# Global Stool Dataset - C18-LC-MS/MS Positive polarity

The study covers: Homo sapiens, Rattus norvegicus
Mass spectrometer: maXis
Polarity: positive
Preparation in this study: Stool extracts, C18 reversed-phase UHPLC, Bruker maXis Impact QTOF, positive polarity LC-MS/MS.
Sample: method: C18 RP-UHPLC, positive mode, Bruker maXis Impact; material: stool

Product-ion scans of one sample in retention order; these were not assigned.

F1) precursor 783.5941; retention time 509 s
MZ              norm. int. [%]
-------------------------------
135.120         2
147.119         2
149.135         3
161.136         2
163.150         2
167.111         1
175.151         3
181.126         2
187.153         1
189.167         2
195.142         3
203.183         1
207.141         2
215.184         3
221.157         3
229.199         2
235.174         1
243.215         3
247.174         2
261.190         2
275.208         2
319.248         1
321.264         3
337.260         9
338.263         3
339.274         10
340.280         2
355.271         27
356.273         8
357.287         100
358.290         24
359.292         3
373.281         16
374.285         4
375.297         3
376.296         1

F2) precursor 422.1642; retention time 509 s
MZ              norm. int. [%]
-------------------------------
201.086         5
215.104         2
241.107         2
242.113         9
243.120         2
254.114         2
255.120         2
256.129         9
257.135         5
268.131         2
270.146         100
271.149         20
272.151         2
273.109         1
282.146         4
283.153         2
284.161         28
285.164         6
298.173         1
300.121         2
301.127         1
314.150         2
315.150         1
328.152         5
329.158         1
342.168         10
343.173         6
344.185         14
345.185         4
422.164         59

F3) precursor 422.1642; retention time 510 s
MZ              norm. int. [%]
-------------------------------
201.085         5
214.106         1
215.103         2
240.098         1
241.111         2
242.113         7
243.118         2
254.114         1
255.121         3
256.129         8
257.136         6
258.143         1
268.131         3
269.136         2
270.146         100
271.149         21
272.152         2
282.145         4
283.149         1
284.161         25
285.165         4
298.176         2
300.120         3
314.145         1
315.150         2
328.151         3
342.168         9
343.174         5
344.184         12
345.186         3
422.164         49

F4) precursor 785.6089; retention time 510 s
MZ              norm. int. [%]
-------------------------------
135.118         3
147.119         2
149.135         4
161.133         3
167.112         2
175.151         3
181.126         3
189.167         2
195.143         4
203.184         2
215.184         5
221.160         4
229.161         2
229.201         2
235.176         1
243.214         4
247.174         4
261.190         2
263.204         2
275.207         3
301.222         2
321.263         2
322.266         1
337.259         5
338.261         2
339.275         14
340.277         2
355.270         13
356.272         5
357.286         100
358.289         27
359.291         5
373.281         6
374.284         3
375.296         4
376.296         1

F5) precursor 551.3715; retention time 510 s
MZ              norm. int. [%]
-------------------------------
124.078         2
126.095         3
134.096         2
136.115         30
137.118         3
180.106         100
181.108         13
182.110         2
259.186         20
260.189         4
261.201         1
300.186         1
301.195         4
305.191         4
426.282         6
427.295         1

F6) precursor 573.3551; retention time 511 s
MZ              norm. int. [%]
-------------------------------
123.116         3
133.101         3
140.044         3
146.059         10
148.076         39
161.083         3
175.159         4
184.072         4
202.088         100
203.091         21
221.160         3
227.073         4
269.167         11
270.168         3
281.169         9
283.179         3
315.173         95
316.178         24
317.171         4
323.178         4
324.181         7
327.175         45
327.257         3
328.181         14
329.174         5
347.152         3
355.219         3
357.290         5
373.166         3
373.238         3
399.301         3
415.302         3
448.259         5
449.271         4
571.303         4
573.355         25

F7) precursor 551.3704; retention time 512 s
MZ              norm. int. [%]
-------------------------------
120.082         2
121.092         2
124.076         3
126.095         3
134.097         2
136.115         20
137.117         2
166.090         2
180.105         100
180.138         3
181.108         13
182.111         1
201.127         1
202.126         1
203.179         1
259.185         16
260.187         3
261.199         2
277.217         1
287.170         1
300.183         2
301.150         1
301.194         4
302.188         1
303.180         1
305.192         4
355.218         1
415.289         2
426.284         3
426.368         2
427.287         3
511.340         1
532.432         1
548.368         1
549.361         2
549.391         2

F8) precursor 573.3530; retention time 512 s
MZ              norm. int. [%]
-------------------------------
130.064         7
141.076         8
142.950         8
145.097         10
146.059         18
147.067         16
148.076         26
169.112         8
173.127         8
180.125         8
199.154         7
200.154         8
202.087         86
247.164         8
269.169         7
283.187         12
284.179         8
315.173         100
316.172         30
324.186         12
327.173         66
328.173         10
329.158         8
360.304         7
373.229         17
396.165         8
415.284         12
436.705         8
448.263         10
449.268         7
451.160         9
451.213         8
487.286         8
570.296         9
571.379         8
573.350         28

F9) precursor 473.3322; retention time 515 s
MZ              norm. int. [%]
-------------------------------
105.071         29
137.138         11
147.122         13
149.099         21
162.134         12
163.153         11
165.095         15
171.122         16
173.138         11
174.082         12
181.110         19
187.150         15
197.134         14
203.180         14
204.136         12
205.160         11
215.194         16
221.155         12
243.210         12
249.157         15
255.206         21
256.917         14
260.915         15
278.130         14
285.231         15
316.123         11
341.134         12
345.284         16
357.278         15
393.412         11
413.286         16
470.278         12
470.944         12
471.320         30
471.403         11
473.331         100

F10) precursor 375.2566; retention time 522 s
MZ              norm. int. [%]
-------------------------------
105.075         12
119.088         14
121.103         18
123.120         16
133.105         41
135.117         14
137.066         12
143.091         18
145.104         14
149.133         22
159.117         28
160.132         21
161.134         18
173.132         16
175.113         12
175.173         12
177.134         20
187.144         12
187.160         14
195.142         17
199.150         14
201.131         13
201.166         19
213.164         21
216.181         13
227.186         16
245.146         11
249.204         12
285.263         14
315.231         35
321.261         18
323.710         12
337.259         20
357.289         14
373.431         12
375.258         100

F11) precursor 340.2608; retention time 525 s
MZ              norm. int. [%]
-------------------------------
105.076         30
107.052         28
108.111         23
109.103         23
117.070         23
124.126         25
133.074         28
133.106         25
135.046         26
143.088         26
147.081         25
149.062         25
153.096         28
155.040         26
159.111         26
161.143         25
168.052         29
186.229         24
188.127         27
193.103         32
194.029         28
199.149         25
201.132         23
209.116         24
219.072         30
219.207         25
247.085         27
251.088         31
258.161         28
269.023         30
275.115         27
296.237         27
299.225         24
305.252         26
316.944         30
340.262         100

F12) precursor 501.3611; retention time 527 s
MZ              norm. int. [%]
-------------------------------
112.099         11
119.085         15
123.093         16
126.094         11
133.103         11
142.034         11
147.115         18
149.055         11
159.120         13
171.082         11
184.080         10
185.148         11
189.137         11
201.159         16
205.160         12
205.209         10
227.177         12
230.143         15
233.200         10
249.152         12
259.177         13
260.221         10
283.111         11
299.099         11
315.200         13
335.274         25
369.125         11
394.339         11
395.204         14
411.241         10
417.277         10
445.335         14
446.344         14
485.370         14
499.354         11
501.363         100

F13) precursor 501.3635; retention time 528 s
MZ              norm. int. [%]
-------------------------------
105.072         26
131.085         25
135.119         32
145.100         21
146.056         18
146.104         20
147.113         21
148.997         18
161.134         18
163.138         17
169.102         22
183.131         19
185.136         19
187.149         24
189.096         18
209.188         23
221.163         26
223.158         22
225.165         18
235.212         22
245.117         17
256.130         19
269.157         17
271.216         28
321.270         27
325.259         18
335.257         23
354.019         18
365.286         18
428.428         19
459.356         18
467.329         61
468.330         30
483.367         26
499.351         59
501.364         100

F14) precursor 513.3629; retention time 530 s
MZ              norm. int. [%]
-------------------------------
103.059         51
107.050         33
147.117         35
153.128         33
155.087         35
165.096         33
165.129         35
166.096         44
191.068         35
193.089         33
209.122         39
209.151         37
213.134         46
220.108         36
221.161         87
229.171         33
257.191         38
269.108         32
272.218         32
276.141         36
282.242         40
287.078         32
302.261         33
305.090         36
343.218         48
353.760         32
361.227         36
424.352         34
443.384         33
495.356         44
497.270         50
497.317         33
499.314         34
511.304         33
511.355         71
513.363         100

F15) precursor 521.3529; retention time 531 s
MZ              norm. int. [%]
-------------------------------
104.107         22
123.087         9
131.087         14
135.120         11
137.075         9
154.808         13
166.094         22
184.076         100
185.085         17
185.135         11
187.151         9
199.111         9
199.153         12
204.148         10
213.125         13
213.171         14
221.173         10
249.182         9
251.187         13
253.142         9
257.186         10
261.149         11
263.169         17
266.892         12
281.118         9
289.157         14
315.221         9
338.305         9
339.242         9
360.122         9
470.655         11
480.338         9
514.248         9
518.365         9
519.343         23
521.352         39

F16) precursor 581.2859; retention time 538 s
MZ              norm. int. [%]
-------------------------------
94.967          13
109.106         15
125.102         15
142.072         14
151.098         12
173.009         14
182.053         12
189.164         14
237.143         17
239.182         13
285.214         12
307.158         18
319.073         13
359.170         13
361.798         15
383.146         15
387.128         13
388.702         12
403.288         13
407.224         13
416.084         13
436.152         14
440.371         12
444.301         13
483.320         13
492.168         14
493.249         12
520.310         13
521.326         14
537.258         14
541.353         13
563.282         20
563.321         20
579.350         27
579.382         18
581.285         100

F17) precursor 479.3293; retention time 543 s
MZ              norm. int. [%]
-------------------------------
109.105         20
123.125         8
135.118         14
139.074         8
141.092         8
143.071         8
145.099         8
147.110         10
149.097         35
149.137         17
150.099         9
165.093         100
166.096         16
175.114         13
187.150         11
189.130         10
191.181         9
203.110         8
205.126         10
214.171         13
229.124         8
255.170         10
257.232         8
275.203         10
281.231         11
282.249         9
288.170         8
295.223         9
393.234         9
421.306         10
422.311         10
445.337         10
459.315         9
462.364         9
477.327         8
479.332         35

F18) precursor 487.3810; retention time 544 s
MZ              norm. int. [%]
-------------------------------
95.048          15
119.087         15
121.107         25
135.121         18
141.102         13
143.059         15
145.106         22
147.122         16
149.141         14
165.093         14
169.081         15
173.137         17
175.156         36
180.106         18
187.153         33
189.163         20
203.141         21
205.161         15
209.027         15
215.147         26
217.130         13
217.163         21
225.176         22
233.154         23
235.207         19
237.150         15
245.135         15
259.172         17
262.170         16
265.128         13
305.206         14
318.211         17
423.319         16
469.353         15
485.356         15
487.380         100

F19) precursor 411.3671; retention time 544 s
MZ              norm. int. [%]
-------------------------------
93.072          13
98.980          14
107.093         14
114.882         14
121.105         23
130.089         27
133.103         15
140.989         14
145.105         13
147.116         16
149.099         100
159.117         13
161.130         18
163.110         13
163.151         13
175.115         36
175.144         13
189.033         13
189.131         51
205.126         24
206.126         13
206.197         13
216.152         15
225.144         14
245.149         14
254.168         14
275.306         16
279.145         15
287.243         13
291.236         13
305.183         31
309.087         14
316.795         13
336.122         15
352.927         13
411.366         15

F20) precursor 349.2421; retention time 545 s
MZ              norm. int. [%]
-------------------------------
91.048          11
97.993          11
105.071         11
109.106         12
116.069         11
119.089         18
123.094         12
135.114         12
137.099         22
146.095         14
149.099         12
163.120         23
165.092         73
181.110         13
189.003         11
191.067         12
191.111         12
203.013         11
204.921         12
205.154         12
217.196         12
224.072         16
227.180         22
230.069         20
231.146         12
244.106         14
248.132         11
255.094         12
258.129         13
267.173         14
277.087         13
289.218         16
299.146         12
305.153         13
329.259         12
349.239         100

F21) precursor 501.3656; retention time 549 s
MZ              norm. int. [%]
-------------------------------
95.090          4
107.052         4
107.088         4
121.101         3
131.089         4
133.062         4
137.093         3
147.081         5
161.131         4
167.143         4
172.119         7
190.128         4
197.136         4
203.067         9
205.090         4
235.143         5
263.167         4
310.308         3
316.213         4
325.215         4
334.256         3
335.279         4
337.283         6
343.210         4
347.271         6
355.689         4
358.261         3
365.279         4
385.246         4
436.377         4
453.551         4
483.348         3
498.286         4
499.367         14
499.477         3
501.364         100

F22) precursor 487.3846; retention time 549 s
MZ              norm. int. [%]
-------------------------------
103.059         5
107.091         5
119.091         6
121.105         6
124.091         6
145.102         5
149.135         7
156.079         5
164.020         5
165.100         8
167.130         7
173.151         6
187.149         7
195.127         6
205.130         5
205.159         5
219.136         5
253.139         5
260.180         5
289.086         6
299.194         5
300.151         5
311.218         6
322.346         5
330.209         5
353.259         6
355.278         6
369.749         6
371.214         5
380.288         5
424.742         5
456.719         5
485.313         10
485.326         7
485.372         5
487.385         100

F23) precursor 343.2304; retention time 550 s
MZ              norm. int. [%]
-------------------------------
95.089          31
98.975          12
133.097         26
135.121         14
137.023         12
137.960         12
147.114         20
160.085         11
171.994         13
172.111         11
175.070         12
181.122         14
185.113         11
186.033         11
195.138         12
201.131         12
201.156         11
202.057         12
208.117         13
209.094         12
213.093         11
215.068         11
229.131         11
235.119         12
240.227         11
241.081         12
253.066         14
264.087         11
265.154         13
265.183         11
269.140         11
283.098         12
286.173         11
295.176         12
307.195         12
343.231         100

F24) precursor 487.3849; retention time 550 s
MZ              norm. int. [%]
-------------------------------
70.906          5
105.082         10
121.105         5
133.086         6
139.079         5
147.120         9
157.104         5
159.126         6
171.106         5
171.124         9
177.166         6
181.085         6
189.088         5
189.158         7
191.146         5
196.041         6
198.143         6
201.139         6
209.182         6
215.183         5
217.151         6
233.156         8
234.117         5
235.099         6
242.073         6
260.292         5
271.178         5
294.184         9
301.999         6
361.349         6
372.229         5
411.225         5
415.287         5
425.401         5
485.353         6
487.385         100

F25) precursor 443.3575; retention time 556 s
MZ              norm. int. [%]
-------------------------------
98.979          17
105.073         25
107.087         32
109.101         28
123.078         16
129.075         27
131.040         16
147.118         21
149.097         100
151.081         23
153.128         18
163.152         28
165.094         55
170.114         16
175.132         17
175.154         35
178.100         16
181.121         18
188.151         17
189.126         35
190.178         17
203.146         21
203.178         18
211.159         22
215.187         34
231.183         17
231.273         20
239.173         25
258.232         18
271.224         23
279.188         16
283.101         19
285.229         16
293.291         17
345.196         16
425.343         17

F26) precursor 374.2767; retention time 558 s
MZ              norm. int. [%]
-------------------------------
95.089          5
100.891         4
105.074         4
107.052         11
117.077         4
123.047         100
124.051         9
133.071         7
137.063         6
145.067         6
147.084         8
147.121         8
149.062         12
149.097         5
159.081         5
161.100         4
161.134         6
163.078         20
163.113         4
164.081         6
173.100         5
175.072         8
177.096         8
179.083         4
183.087         4
187.106         5
189.100         10
199.143         5
217.131         4
218.131         4
265.157         4
273.185         6
301.187         20
317.213         4
335.204         4
374.279         64

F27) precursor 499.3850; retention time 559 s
MZ              norm. int. [%]
-------------------------------
105.072         11
121.064         9
121.104         11
131.089         15
145.102         14
147.121         10
149.132         9
152.080         10
161.136         9
162.142         9
171.125         10
176.119         9
195.160         9
200.014         9
201.137         10
205.205         9
238.158         9
250.021         10
257.117         10
262.033         10
279.154         12
309.276         9
312.184         12
325.160         9
328.250         9
337.278         12
338.278         10
339.213         12
371.214         9
373.120         9
393.412         11
415.318         16
443.544         12
469.381         27
497.329         24
499.385         100

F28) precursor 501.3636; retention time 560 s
MZ              norm. int. [%]
-------------------------------
105.066         10
123.118         10
149.094         17
165.119         11
180.099         15
189.167         11
201.091         14
223.175         11
243.889         10
245.148         18
245.201         10
300.277         12
301.211         16
313.215         11
320.253         11
330.172         10
331.213         11
335.184         17
337.277         12
339.283         11
343.089         12
385.316         14
387.230         12
400.279         11
400.397         12
415.319         27
425.290         11
432.171         10
449.078         12
463.869         10
469.327         11
469.375         15
498.347         16
499.380         56
499.469         11
501.362         100

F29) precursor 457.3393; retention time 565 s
MZ              norm. int. [%]
-------------------------------
95.092          20
98.983          21
106.083         17
108.093         28
133.105         21
135.119         20
145.101         30
149.099         31
149.134         18
159.119         22
163.148         29
165.094         33
175.113         22
175.152         48
176.149         18
187.146         19
188.147         19
189.169         37
201.163         21
203.188         21
215.184         24
217.163         18
238.173         16
245.147         16
247.175         18
261.155         19
269.234         17
271.213         21
283.177         18
285.121         18
317.214         21
318.221         17
352.266         15
394.314         16
455.276         19
457.337         100

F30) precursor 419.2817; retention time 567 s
MZ              norm. int. [%]
-------------------------------
95.089          12
109.102         26
119.092         12
133.108         12
143.088         12
149.124         11
151.093         10
157.117         10
159.116         19
159.148         10
164.152         10
171.116         14
173.131         17
193.168         10
197.189         10
200.086         12
201.165         10
215.180         24
217.158         10
221.152         11
227.182         11
237.186         11
239.104         10
257.059         10
274.231         13
295.152         15
298.190         11
337.209         11
341.331         10
343.212         10
345.065         11
352.146         12
365.323         11
367.206         10
399.341         13
419.285         100

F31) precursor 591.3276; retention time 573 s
MZ              norm. int. [%]
-------------------------------
54.967          2
89.075          3
119.082         2
124.086         2
137.094         3
151.115         3
161.064         2
161.130         3
176.109         2
180.104         40
181.105         9
182.106         3
191.121         2
211.129         2
271.149         5
272.156         3
293.208         7
299.144         100
299.939         2
300.144         29
301.154         5
302.161         3
305.191         3
308.126         5
322.273         2
323.163         6
327.258         2
344.238         3
345.196         4
351.226         2
361.148         3
464.216         4
493.234         2
537.460         3
588.414         3
589.325         2

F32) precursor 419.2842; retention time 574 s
MZ              norm. int. [%]
-------------------------------
76.920          8
95.098          9
108.086         9
109.107         8
116.073         8
122.110         8
137.062         12
144.145         8
145.061         9
149.099         8
150.092         9
161.134         19
163.082         12
173.132         13
177.097         18
179.085         8
187.153         10
189.090         11
192.185         8
207.088         8
207.123         8
213.084         10
231.941         9
255.219         13
257.053         9
257.186         9
270.144         11
292.131         8
293.216         8
317.258         23
341.292         8
348.114         9
352.684         8
367.305         13
402.344         9
419.282         100

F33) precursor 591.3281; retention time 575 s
MZ              norm. int. [%]
-------------------------------
94.074          3
105.074         4
120.082         6
121.086         4
137.116         4
139.097         4
142.945         5
147.122         5
163.092         4
165.087         4
177.207         4
180.103         84
181.105         6
183.122         4
187.105         4
212.128         4
242.126         5
255.125         4
271.141         4
277.152         4
283.131         5
293.209         13
299.143         100
300.148         16
301.158         84
302.159         8
305.186         4
325.215         4
326.185         4
327.195         4
339.201         6
415.139         4
466.252         4
467.243         7
483.365         4
577.311         4

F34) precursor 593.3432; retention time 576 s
MZ              norm. int. [%]
-------------------------------
137.135         1
138.093         2
143.083         1
149.102         1
163.120         1
167.095         1
180.105         54
181.107         4
242.143         1
249.050         1
257.172         2
271.141         2
273.166         3
274.166         1
297.169         1
299.143         35
300.150         8
301.159         100
301.219         3
302.163         20
302.220         1
303.167         4
304.157         1
305.191         4
306.185         2
317.206         2
325.216         2
339.248         2
345.192         1
346.181         2
347.258         1
372.267         1
466.241         2
467.245         2
470.268         2
591.400         2

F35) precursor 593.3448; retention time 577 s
MZ              norm. int. [%]
-------------------------------
180.104         50
181.108         5
273.163         3
289.158         1
299.143         9
300.147         1
301.160         100
302.163         21
303.163         3
305.190         2
466.241         1

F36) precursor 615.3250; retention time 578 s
MZ              norm. int. [%]
-------------------------------
119.086         3
148.074         11
163.076         2
180.104         3
180.140         2
191.183         3
202.086         27
203.087         4
204.121         2
205.983         2
285.133         2
297.010         3
299.141         2
303.237         3
309.126         4
311.137         5
312.151         3
315.171         36
316.090         2
316.178         9
317.213         100
318.219         43
319.220         12
320.237         2
321.243         4
323.151         3
325.217         3
327.173         11
327.234         3
328.171         4
343.221         4
351.255         2
389.168         2
534.198         2
547.111         2
615.326         10

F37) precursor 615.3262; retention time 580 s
MZ              norm. int. [%]
-------------------------------
135.120         2
148.074         6
161.860         2
165.094         2
180.104         2
202.087         17
203.089         5
221.026         2
275.210         2
279.158         3
311.142         2
313.167         2
315.173         17
315.223         2
316.170         5
317.213         100
317.287         2
318.214         25
318.263         3
319.219         7
321.189         2
321.243         24
322.248         4
323.138         2
323.191         2
323.252         2
324.151         3
325.222         2
327.172         7
328.172         3
333.172         2
337.212         3
343.215         3
373.222         2
579.381         2
613.434         2

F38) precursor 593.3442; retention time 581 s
MZ              norm. int. [%]
-------------------------------
126.093         1
180.104         53
181.108         8
263.242         1
273.164         2
289.158         1
293.214         5
299.144         4
300.144         1
301.160         100
302.163         27
303.164         2
305.190         3
306.200         1
321.246         4
466.249         2
467.243         1
591.412         1

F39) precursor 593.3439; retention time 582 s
MZ              norm. int. [%]
-------------------------------
180.104         41
181.106         7
273.163         3
293.213         2
299.142         2
301.160         100
302.162         19
303.165         2
305.190         3
466.239         2
467.246         1

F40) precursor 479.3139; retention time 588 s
MZ              norm. int. [%]
-------------------------------
93.078          11
109.105         13
119.088         11
123.118         16
135.123         20
137.100         16
147.119         17
149.098         12
161.140         11
163.168         11
165.094         100
165.123         10
166.097         29
167.068         11
167.106         11
173.093         11
175.110         10
183.103         10
185.145         10
189.130         11
191.109         15
193.129         16
203.114         17
203.137         15
205.129         27
210.111         11
219.129         15
231.142         10
252.190         10
265.114         11
273.149         11
302.288         12
330.218         16
345.301         11
356.224         11
426.332         12
